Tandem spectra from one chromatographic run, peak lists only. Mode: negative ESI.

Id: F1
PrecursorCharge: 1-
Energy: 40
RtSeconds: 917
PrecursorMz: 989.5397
mz_values: [138.1439, 144.8178, 174.8324, 192.1006, 299.1893, 299.8682, 302.2757, 316.7240, 356.3018, 487.7033, 490.7576, 501.0927, 745.3158, 940.2738]
intensity_values: [12, 14, 13, 17, 15, 14, 43, 17, 14, 14, 14, 100, 23, 15]

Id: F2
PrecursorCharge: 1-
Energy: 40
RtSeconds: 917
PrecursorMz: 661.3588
mz_values: [57.9995, 63.9650, 78.9590, 157.0800, 302.2732, 302.3108]
intensity_values: [47, 45, 55, 40, 100, 75]

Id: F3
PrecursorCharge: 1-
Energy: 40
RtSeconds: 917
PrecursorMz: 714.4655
mz_values: [78.9593, 142.0002, 281.2494, 302.3038]
intensity_values: [53, 39, 46, 100]

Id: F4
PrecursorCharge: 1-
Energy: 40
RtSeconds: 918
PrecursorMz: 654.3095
mz_values: [78.9591, 115.9211, 130.9445, 149.1132, 284.1397, 302.2903, 414.0088, 454.0726]
intensity_values: [6, 100, 57, 5, 5, 21, 5, 5]

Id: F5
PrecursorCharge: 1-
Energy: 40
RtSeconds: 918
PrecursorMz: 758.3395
mz_values: [59.0139, 80.9568, 115.9210, 130.9439, 225.1107, 225.9223, 302.2814, 314.0583, 329.4085, 335.7600, 350.7547, 587.1667]
intensity_values: [33, 23, 67, 21, 24, 24, 100, 25, 23, 21, 25, 26]

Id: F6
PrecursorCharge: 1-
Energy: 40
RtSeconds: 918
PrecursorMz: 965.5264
mz_values: [208.7577, 208.7823, 302.2704, 302.3043, 525.4619, 665.4827, 965.5164]
intensity_values: [75, 69, 68, 100, 67, 62, 73]

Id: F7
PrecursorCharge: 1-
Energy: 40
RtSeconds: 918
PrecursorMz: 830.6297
mz_values: [70.0324, 78.9593, 112.9386, 120.8629, 187.2239, 283.2653, 302.2814, 302.3181, 307.2646, 454.0195, 508.3428]
intensity_values: [14, 40, 12, 15, 14, 83, 37, 15, 54, 15, 100]

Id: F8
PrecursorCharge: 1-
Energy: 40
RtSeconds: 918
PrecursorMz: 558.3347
mz_values: [78.9595, 210.7522, 283.2646, 302.2895, 388.3178, 508.3413]
intensity_values: [26, 10, 100, 44, 10, 74]

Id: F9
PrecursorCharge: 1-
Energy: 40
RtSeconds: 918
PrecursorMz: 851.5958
mz_values: [63.9925, 253.3156, 323.7337, 591.3376, 607.3705, 696.5798, 851.5947]
intensity_values: [21, 20, 26, 28, 100, 27, 47]

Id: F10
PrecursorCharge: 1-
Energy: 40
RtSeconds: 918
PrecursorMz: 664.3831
mz_values: [51.0131, 59.0140, 59.0167, 59.9035, 78.9591, 129.8996, 141.0182, 152.9965, 180.8062, 208.8619, 224.0778, 243.1318, 283.2627, 290.2969, 302.3008, 437.2642]
intensity_values: [14, 100, 15, 12, 28, 14, 75, 39, 16, 14, 15, 14, 23, 14, 34, 21]

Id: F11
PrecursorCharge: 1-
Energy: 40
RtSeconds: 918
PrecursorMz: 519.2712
mz_values: [63.0608, 74.9425, 78.9593, 78.9851, 149.1242, 152.9965, 274.8812, 302.2710, 302.3138, 437.2648]
intensity_values: [13, 10, 73, 14, 14, 100, 28, 33, 25, 56]

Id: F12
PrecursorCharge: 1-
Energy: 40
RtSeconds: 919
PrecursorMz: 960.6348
mz_values: [78.9594, 149.9049, 152.9970, 302.2862, 437.2701, 622.5939, 743.1147, 926.8873]
intensity_values: [88, 26, 100, 76, 100, 21, 24, 24]

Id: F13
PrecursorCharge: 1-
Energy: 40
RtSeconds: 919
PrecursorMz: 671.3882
mz_values: [55.0489, 78.9595, 84.1046, 229.2806, 302.2732, 302.3134, 381.1609, 596.4140, 625.3848]
intensity_values: [39, 70, 47, 45, 100, 90, 65, 43, 72]

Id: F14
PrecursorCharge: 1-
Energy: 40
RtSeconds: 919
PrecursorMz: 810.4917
mz_values: [78.9595, 91.0793, 152.9959, 255.2344, 302.2993, 644.8229, 810.4960]
intensity_values: [97, 30, 40, 66, 100, 43, 48]

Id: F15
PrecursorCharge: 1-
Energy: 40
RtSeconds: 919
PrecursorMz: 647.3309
mz_values: [55.5217, 151.3328, 172.9376, 197.7370, 302.2861]
intensity_values: [27, 28, 31, 27, 100]

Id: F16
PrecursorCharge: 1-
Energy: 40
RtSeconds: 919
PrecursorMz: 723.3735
mz_values: [78.9594, 79.9002, 174.2166, 302.2710, 302.3108, 427.8854, 479.1933, 656.1385, 723.3788]
intensity_values: [59, 36, 54, 100, 77, 42, 57, 50, 90]

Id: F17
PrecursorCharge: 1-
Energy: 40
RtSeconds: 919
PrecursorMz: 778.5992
mz_values: [78.9592, 88.9432, 136.9454, 172.9440, 210.9581, 218.9425, 241.2152, 246.7579, 255.2335, 288.9001, 302.2771, 528.2876, 698.0796, 760.5590, 772.0651]
intensity_values: [40, 30, 26, 27, 27, 29, 30, 30, 96, 33, 100, 29, 31, 31, 32]

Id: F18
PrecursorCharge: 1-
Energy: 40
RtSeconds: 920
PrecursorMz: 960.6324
mz_values: [78.9593, 152.9962, 190.1378, 302.2743, 437.2629]
intensity_values: [85, 100, 28, 55, 60]

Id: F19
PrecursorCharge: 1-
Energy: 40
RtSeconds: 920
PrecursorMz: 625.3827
mz_values: [59.0133, 78.9586, 210.9571, 363.1498, 365.1289, 381.1600, 565.5411, 609.3539, 625.3832]
intensity_values: [3, 2, 6, 32, 8, 100, 5, 2, 22]

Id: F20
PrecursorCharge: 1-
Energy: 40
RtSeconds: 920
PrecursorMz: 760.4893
mz_values: [59.0138, 78.9590, 95.0850, 216.7708, 231.0127, 253.2183, 255.2336, 302.2945, 327.2323, 458.5522]
intensity_values: [25, 72, 21, 21, 23, 34, 42, 100, 87, 22]

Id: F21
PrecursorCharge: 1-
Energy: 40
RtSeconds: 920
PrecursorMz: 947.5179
mz_values: [78.9593, 180.7836, 208.7701, 302.2960, 349.6507, 419.4198, 567.7613]
intensity_values: [50, 41, 52, 100, 38, 43, 37]

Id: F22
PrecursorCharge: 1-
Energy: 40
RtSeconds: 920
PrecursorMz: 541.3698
mz_values: [55.0109, 61.9922, 92.8573, 96.9602, 114.8821, 146.0827, 277.1245, 281.2471, 302.2686, 302.3112, 325.1886, 489.0077]
intensity_values: [31, 43, 37, 38, 33, 37, 76, 47, 68, 100, 36, 46]

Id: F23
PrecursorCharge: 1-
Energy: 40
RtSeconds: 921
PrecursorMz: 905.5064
mz_values: [78.9596, 208.7749, 267.8463, 302.2891, 552.8258, 892.9754]
intensity_values: [34, 29, 29, 100, 32, 32]

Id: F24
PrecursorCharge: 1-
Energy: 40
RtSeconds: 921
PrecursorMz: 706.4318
mz_values: [57.8983, 78.9591, 106.9446, 118.8476, 134.0568, 141.0563, 283.2653, 302.3000, 397.7289, 653.5217]
intensity_values: [30, 34, 32, 28, 28, 56, 39, 100, 36, 29]

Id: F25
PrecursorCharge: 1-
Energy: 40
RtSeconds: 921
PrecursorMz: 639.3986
mz_values: [69.8922, 72.0821, 78.9593, 135.1382, 302.2984, 363.1494, 379.1458, 395.1753, 395.2338, 429.8673, 464.3802, 524.2579, 580.3469, 639.3967]
intensity_values: [3, 3, 5, 3, 16, 37, 6, 100, 7, 3, 3, 3, 3, 29]

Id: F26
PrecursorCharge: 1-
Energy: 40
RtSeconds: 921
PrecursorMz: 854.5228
mz_values: [78.9592, 152.9952, 182.8154, 283.2658, 299.3000, 302.2733, 302.3132, 456.1466]
intensity_values: [100, 41, 44, 48, 54, 76, 92, 46]

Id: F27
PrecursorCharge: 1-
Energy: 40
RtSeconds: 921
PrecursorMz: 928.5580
mz_values: [78.9592, 230.7852, 302.3033, 541.8033]
intensity_values: [74, 63, 100, 66]

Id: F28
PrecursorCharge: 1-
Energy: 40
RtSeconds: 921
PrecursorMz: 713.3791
mz_values: [71.9317, 101.1304, 302.2701, 302.3121, 376.8452, 398.0605, 475.0505, 713.3703]
intensity_values: [34, 41, 78, 100, 39, 34, 36, 66]

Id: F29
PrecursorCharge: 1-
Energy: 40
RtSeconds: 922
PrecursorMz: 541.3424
mz_values: [61.0268, 96.9606, 119.0758, 129.0644, 208.7725, 302.2806, 347.8465, 541.3440]
intensity_values: [19, 51, 18, 17, 25, 44, 20, 100]

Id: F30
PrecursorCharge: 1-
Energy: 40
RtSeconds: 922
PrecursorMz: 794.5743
mz_values: [68.0174, 78.9592, 83.8803, 208.7713, 283.2651, 302.2863, 331.2632, 338.6975]
intensity_values: [34, 45, 39, 47, 79, 100, 83, 42]

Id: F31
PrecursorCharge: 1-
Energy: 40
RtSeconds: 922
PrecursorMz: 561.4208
mz_values: [88.8727, 199.8257, 243.2155, 302.2751, 316.1962, 497.5868, 504.3657, 561.4212]
intensity_values: [13, 14, 18, 37, 14, 16, 14, 100]

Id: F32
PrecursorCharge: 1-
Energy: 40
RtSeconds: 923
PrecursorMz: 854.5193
mz_values: [178.1067, 192.8681, 283.2635, 302.3078, 303.2354, 314.6899, 367.1644, 428.3736, 693.2966, 795.0850, 819.0193, 854.5236]
intensity_values: [37, 32, 43, 100, 52, 33, 35, 34, 40, 37, 40, 54]

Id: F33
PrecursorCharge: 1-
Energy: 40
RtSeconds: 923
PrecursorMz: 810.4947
mz_values: [78.9594, 96.9608, 302.2945, 303.2335, 327.2333, 340.2821, 780.6840, 810.4894]
intensity_values: [57, 20, 100, 41, 32, 25, 23, 36]

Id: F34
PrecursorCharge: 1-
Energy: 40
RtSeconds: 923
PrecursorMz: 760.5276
mz_values: [59.0140, 78.9592, 131.9570, 172.0014, 212.1104, 253.2160, 255.2322, 302.2749, 302.3141, 327.2332, 418.4584, 418.8905, 499.7892, 592.3977]
intensity_values: [32, 73, 27, 28, 28, 32, 31, 71, 59, 100, 27, 29, 31, 31]

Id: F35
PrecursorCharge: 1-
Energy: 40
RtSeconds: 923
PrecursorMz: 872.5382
mz_values: [189.8136, 220.1014, 302.2852, 389.7869, 482.0819]
intensity_values: [46, 50, 100, 56, 50]

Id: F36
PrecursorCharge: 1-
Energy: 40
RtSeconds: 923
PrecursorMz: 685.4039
mz_values: [53.0289, 64.9187, 74.1059, 80.9581, 87.9572, 91.8616, 210.9571, 302.2714, 302.3037, 363.1502, 365.1284, 381.1599, 423.1186, 441.1259, 559.7438, 625.3816]
intensity_values: [3, 2, 2, 2, 2, 2, 6, 4, 6, 31, 6, 100, 6, 6, 3, 48]

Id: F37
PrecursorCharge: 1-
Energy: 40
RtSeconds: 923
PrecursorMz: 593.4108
mz_values: [75.8818, 101.1247, 142.9916, 302.2806, 398.0669, 563.4027]
intensity_values: [36, 40, 39, 100, 44, 39]

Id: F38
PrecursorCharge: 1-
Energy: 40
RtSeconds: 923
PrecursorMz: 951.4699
mz_values: [78.9592, 95.0794, 282.8557, 300.8343, 302.2800, 579.5761]
intensity_values: [74, 38, 46, 42, 100, 39]

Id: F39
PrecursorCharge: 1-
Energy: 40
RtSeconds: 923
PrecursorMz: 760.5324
mz_values: [78.9592, 91.9202, 206.9947, 218.9146, 253.2200, 255.2337, 302.2810, 302.3176, 327.2344, 415.1365, 441.2074]
intensity_values: [74, 37, 39, 40, 47, 69, 93, 45, 100, 59, 43]

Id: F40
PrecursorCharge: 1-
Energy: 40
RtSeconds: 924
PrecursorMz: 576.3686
mz_values: [54.7776, 88.6816, 92.1982, 129.0557, 164.5730, 178.5598, 227.6978, 264.3521, 302.2955, 408.4486]
intensity_values: [25, 24, 30, 65, 26, 26, 29, 27, 100, 28]

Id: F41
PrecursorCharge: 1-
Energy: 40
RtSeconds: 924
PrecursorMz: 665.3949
mz_values: [143.1129, 145.8253, 302.3053, 311.6913]
intensity_values: [57, 69, 100, 64]

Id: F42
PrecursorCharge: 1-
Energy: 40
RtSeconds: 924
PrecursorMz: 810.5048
mz_values: [59.0139, 78.9592, 153.9343, 180.2106, 180.9648, 183.7980, 255.2340, 302.2937, 303.2325, 327.2336, 393.2267, 555.8757, 701.9970, 810.5003]
intensity_values: [30, 54, 31, 29, 32, 30, 35, 100, 52, 53, 32, 34, 33, 72]

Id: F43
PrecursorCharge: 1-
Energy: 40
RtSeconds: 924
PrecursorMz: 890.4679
mz_values: [78.9593, 98.1340, 115.9209, 157.9927, 269.0786, 302.2830]
intensity_values: [100, 23, 37, 22, 22, 81]

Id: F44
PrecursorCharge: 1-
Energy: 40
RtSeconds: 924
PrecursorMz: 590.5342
mz_values: [78.9593, 149.1098, 275.7829, 283.2646, 302.3102, 590.5332]
intensity_values: [36, 21, 20, 32, 32, 100]

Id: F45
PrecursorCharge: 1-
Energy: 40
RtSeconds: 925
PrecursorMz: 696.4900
mz_values: [78.9595, 101.1288, 115.9213, 130.9449, 152.9964, 165.1641, 172.9389, 239.0129, 302.2946, 418.2199]
intensity_values: [23, 25, 62, 29, 30, 19, 24, 20, 100, 21]

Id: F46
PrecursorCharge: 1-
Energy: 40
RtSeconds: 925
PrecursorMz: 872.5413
mz_values: [78.9593, 106.8291, 131.4908, 302.2949, 327.2323, 425.5306]
intensity_values: [25, 22, 20, 100, 25, 24]

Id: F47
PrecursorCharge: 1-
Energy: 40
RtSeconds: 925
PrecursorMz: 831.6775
mz_values: [69.9839, 76.9641, 78.9591, 83.0297, 126.0898, 129.8251, 157.9176, 279.0735, 283.2650, 302.2835, 529.4542]
intensity_values: [8, 8, 9, 8, 8, 8, 9, 11, 100, 24, 10]

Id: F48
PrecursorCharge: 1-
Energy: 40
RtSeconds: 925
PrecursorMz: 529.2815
mz_values: [116.9292, 302.3026, 303.9622, 529.2811]
intensity_values: [100, 94, 22, 90]

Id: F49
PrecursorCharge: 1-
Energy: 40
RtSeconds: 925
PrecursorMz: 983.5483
mz_values: [101.1345, 115.9210, 130.9444, 144.8516, 302.2986, 465.4934, 593.6102, 641.1790]
intensity_values: [15, 100, 22, 14, 70, 16, 15, 15]

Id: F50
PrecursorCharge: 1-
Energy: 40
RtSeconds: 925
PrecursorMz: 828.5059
mz_values: [78.9592, 85.8775, 302.2870, 502.0900, 815.5827]
intensity_values: [47, 38, 100, 43, 41]

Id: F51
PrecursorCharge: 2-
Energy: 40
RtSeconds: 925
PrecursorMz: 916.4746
mz_values: [152.9965, 233.7074, 283.2663, 290.0887, 302.2988, 441.5465, 664.6758, 829.4865, 916.4707, 1161.4335, 1542.8296, 1544.8270, 1572.2705]
intensity_values: [21, 10, 16, 36, 41, 10, 10, 11, 100, 11, 14, 13, 11]

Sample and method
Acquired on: Thermo Q Exactive HF hybrid Orbitrap
Run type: pooled QC
Run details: chromatography: Reversed phase; Thermo Hypersil GOLD aQ (100 x 2.1mm,1.9um); material: Brain cortex
Title: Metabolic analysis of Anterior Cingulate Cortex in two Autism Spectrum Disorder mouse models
